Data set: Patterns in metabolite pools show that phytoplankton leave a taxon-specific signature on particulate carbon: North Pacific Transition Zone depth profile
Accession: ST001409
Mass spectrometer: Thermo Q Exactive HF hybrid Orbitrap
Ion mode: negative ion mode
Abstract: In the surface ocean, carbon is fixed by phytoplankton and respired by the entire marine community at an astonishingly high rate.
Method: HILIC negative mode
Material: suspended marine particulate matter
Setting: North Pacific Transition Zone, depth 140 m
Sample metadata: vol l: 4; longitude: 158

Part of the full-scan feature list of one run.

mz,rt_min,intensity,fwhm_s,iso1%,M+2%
310.898,12.37,1.0e5,6,-,-
129.091,12.39,1.2e5,53,-,-
72.942,12.40,1.6e5,29,-,-
96.953,12.42,1.6e5,5,-,-
82.029,12.42,9.4e4,11,-,-
193.973,12.44,1.3e5,33,-,-
60.975,12.44,1.2e5,11,-,-
257.940,12.44,7.0e4,8,-,-
60.974,12.45,1.6e5,38,-,-
61.037,12.45,1.3e5,8,-,-
105.045,12.45,1.1e5,7,-,-
157.051,12.45,1.1e5,19,-,-
71.013,12.46,1.9e5,11,-,-
61.027,12.48,3.0e5,48,-,-
134.985,12.48,9.3e4,12,-,-
391.124,12.49,2.2e5,8,-,-
61.010,12.49,1.4e5,13,-,-
61.998,12.49,1.4e5,6,-,-
102.055,12.49,1.4e5,14,-,-
101.035,12.49,8.9e4,12,-,-
352.147,12.51,2.5e5,10,-,-
375.119,12.51,2.5e5,10,-,-
186.025,12.51,2.0e5,7,-,-
223.798,12.51,2.0e5,8,-,-
225.796,12.51,1.2e5,38,-,-
83.993,12.51,1.1e5,23,-,-
137.940,12.51,6.1e4,8,-,-
128.034,12.52,1.3e5,5,-,-
117.040,12.54,3.7e5,112,-,-
96.953,12.54,1.9e5,23,-,-
157.997,12.54,1.1e5,12,-,-
350.868,12.54,1.1e5,21,-,-
191.975,12.55,4.2e5,178,-,-
194.970,12.55,1.0e5,5,-,-
180.813,12.55,1.0e5,16,-,-
160.979,12.57,3.2e5,176,-,-
218.970,12.57,9.3e4,20,-,-
60.957,12.58,2.3e5,12,-,-
162.976,12.58,1.1e5,25,-,-
171.138,12.58,8.4e4,10,-,-
